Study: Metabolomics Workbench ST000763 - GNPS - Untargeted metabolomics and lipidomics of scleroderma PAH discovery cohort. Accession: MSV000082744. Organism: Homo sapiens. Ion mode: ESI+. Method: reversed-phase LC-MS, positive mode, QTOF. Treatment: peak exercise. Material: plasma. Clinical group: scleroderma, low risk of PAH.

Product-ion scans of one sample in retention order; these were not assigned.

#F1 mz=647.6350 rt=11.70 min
71.0864	1
85.1038	1
88.1120	1
189.1639	1
279.2323	1
441.3020	1
566.1398	1
645.4009	1
645.5803	1
647.6311	100

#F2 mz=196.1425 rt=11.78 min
69.9629	11
71.9420	10
95.0232	4
112.0510	24
113.9513	100
131.9619	4
137.0416	2
137.0697	2
137.1086	5
154.0982	30
154.9770	98
179.0853	5
196.1456	67

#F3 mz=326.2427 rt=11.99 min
84.0834	3
88.1132	100
89.1164	6
102.1293	5
107.9677	3
127.0868	3
225.1240	4
225.1607	5
239.1444	7
242.1855	3
243.1685	3
265.9544	7
265.9874	5
267.1345	2
284.1930	4
309.1967	2
309.2267	11
326.2474	73

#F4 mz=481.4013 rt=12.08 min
88.1133	81
89.1165	32
90.1171	5
102.1281	4
116.1444	2
380.2123	2
394.2449	13
413.2648	37
421.2243	2
481.3969	100

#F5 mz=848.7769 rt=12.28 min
549.4851	25
551.5008	14
575.5007	37
577.5154	15
603.5298	6
761.5903	1
831.7380	2
848.7656	100

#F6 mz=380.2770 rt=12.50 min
60.0847	3
84.0820	2
88.1134	20
102.1282	100
143.1550	2
201.0476	5
251.0460	4
259.9394	4
279.0925	56
279.1493	2
279.1811	3
293.1990	3
297.1512	4
297.1884	6
297.2329	2
363.3025	8
380.2749	45

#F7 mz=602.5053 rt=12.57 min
88.1134	100
385.3237	3
417.2581	2
525.2148	15
537.2635	6

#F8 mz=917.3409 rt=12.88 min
611.8796	3
612.8840	49
613.8896	27
614.8948	2
832.5887	1
917.3415	100

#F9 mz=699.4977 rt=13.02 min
120.9669	1
429.2371	1
447.2469	1
579.5337	19
601.5155	25
699.4912	100

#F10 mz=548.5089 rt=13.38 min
88.1144	4
102.1292	4
107.0499	18
149.0595	41
163.1122	7
167.0704	22
205.1183	3
219.1737	3
317.1056	2
419.3521	99
468.3851	2
475.4136	100
488.2367	3
489.2428	4
531.4737	15

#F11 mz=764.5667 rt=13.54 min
88.1137	1
102.1285	11
579.5322	19
617.1824	1
623.4984	2
705.4819	1
728.4820	1
764.5699	100

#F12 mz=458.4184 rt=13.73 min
88.1134	100
89.1169	3
102.1287	9
132.1414	5
155.0324	3
173.0439	2
286.1744	5
315.1782	5
315.1973	5
375.1808	3
375.2031	4
375.2218	4
397.2886	3
398.2954	58
423.3871	4
441.3130	16
441.4019	3
458.4179	60

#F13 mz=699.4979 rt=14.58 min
579.5328	19
601.5146	25
697.2657	1
699.4903	100

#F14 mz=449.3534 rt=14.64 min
59.0634	100
88.1119	2
102.1295	3

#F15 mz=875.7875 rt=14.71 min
575.5034	10
576.5046	19
577.5165	8
578.5208	16
601.5187	7
602.5176	17
603.5374	1
604.5424	2
799.5970	1
815.6387	1
815.6801	1
857.7020	1
857.7324	1
858.7570	3
875.7852	100

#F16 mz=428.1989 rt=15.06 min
60.0846	2
88.1136	80
102.1287	100
184.0717	2
271.1560	3
282.9696	3
323.9137	2
327.0807	5
338.8590	5
343.1243	4
345.9878	3
367.9517	5
428.1969	81

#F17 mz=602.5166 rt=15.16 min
88.1132	44
417.2543	1
525.2185	3
537.2525	1
602.5143	100

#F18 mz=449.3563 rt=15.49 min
59.0624	100
102.1291	2

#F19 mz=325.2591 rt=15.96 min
84.0823	6
88.1136	100
127.0862	6
181.0608	7
196.1453	6
223.1071	12
224.1051	10
224.1416	7
224.1728	6
238.1531	18
242.1137	5
242.1541	5
242.1871	18
264.9842	11
265.0071	7
266.1862	6
283.1668	8
325.2595	74

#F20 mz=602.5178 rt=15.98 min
88.1134	41
212.1116	2
212.1260	1
383.3117	1
384.3170	3
385.3327	3
416.2506	1
417.2510	2
506.8612	2
515.3061	4
525.2211	2
537.2587	4
542.2726	2
542.8830	1
585.2970	1
585.3479	1
585.4384	1
602.5145	100

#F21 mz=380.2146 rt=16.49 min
60.0823	3
88.1135	18
102.1286	100
195.1175	3
201.0471	5
225.9260	3
251.0453	4
259.9394	8
279.0928	74
285.9439	4
297.1559	9
297.1826	8
301.8694	3
319.8748	6
320.0096	7
363.1933	5
363.3072	7
380.2131	70

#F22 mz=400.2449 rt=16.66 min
74.0982	2
88.1133	100
102.1284	3
220.9182	2
271.1570	5
279.9323	3
339.9678	2
383.2760	6
400.2477	58

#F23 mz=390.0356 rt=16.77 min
88.1138	55
107.9689	37
128.9527	24
149.0227	22
263.0189	29
264.0175	26
271.9449	23
276.8982	100
294.9149	85
304.9711	31
312.9294	69
329.8540	51
329.8918	58
329.9528	61
346.0229	72
348.9972	26
349.0710	50
355.2839	37

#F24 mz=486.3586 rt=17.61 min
59.0634	1
88.1137	36
102.1263	2
132.1426	1
269.1064	2
269.1167	1
399.2640	3
486.3528	100

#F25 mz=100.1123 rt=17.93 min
55.0578	100
58.0678	3
58.0761	2
59.0698	3
83.0872	69
100.1141	94

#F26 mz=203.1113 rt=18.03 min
76.0429	4
82.9997	100
101.0094	67
101.9501	8
111.0066	11
123.0446	4
123.0845	3
125.0299	9
127.0574	3
128.9532	11
143.0198	11
143.0337	7
143.0553	50
143.0871	4
158.0894	3
173.1060	6
188.1248	5
203.1117	47

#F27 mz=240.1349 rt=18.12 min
84.0848	5
85.0414	32
127.0861	65
149.0232	3
156.0717	7
156.1138	5
157.0956	3
157.1300	4
157.9733	3
180.9788	13
181.0984	4
181.1326	5
195.1232	8
198.0845	7
198.0994	2
198.1212	11
223.1187	7
240.1358	100

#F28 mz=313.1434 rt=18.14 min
65.0427	3
91.0555	68
149.0234	100
170.0986	7
171.1133	3
205.0853	33
227.1364	3
234.9030	2
239.0643	5
254.1413	2
296.1711	2
313.1415	45

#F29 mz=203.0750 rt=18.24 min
82.9996	100
101.0092	60
101.9503	4
125.0282	2
128.9559	7
143.0173	15
143.0553	68
143.0996	3
161.0640	2
161.0930	3
162.0058	4
186.1133	4
203.0785	6

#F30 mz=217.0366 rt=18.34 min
54.9869	9
71.9515	3
98.9769	100
100.0756	3
100.0876	2
114.9131	3
139.0279	3
155.0738	5
157.0178	56
158.0120	13
172.8793	3
173.0836	7
175.1013	4
180.9768	2
199.1434	2

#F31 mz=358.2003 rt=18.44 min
152.0614	3
228.0922	2
229.0408	4
256.9645	37
313.1444	3
341.0942	100
358.2018	11
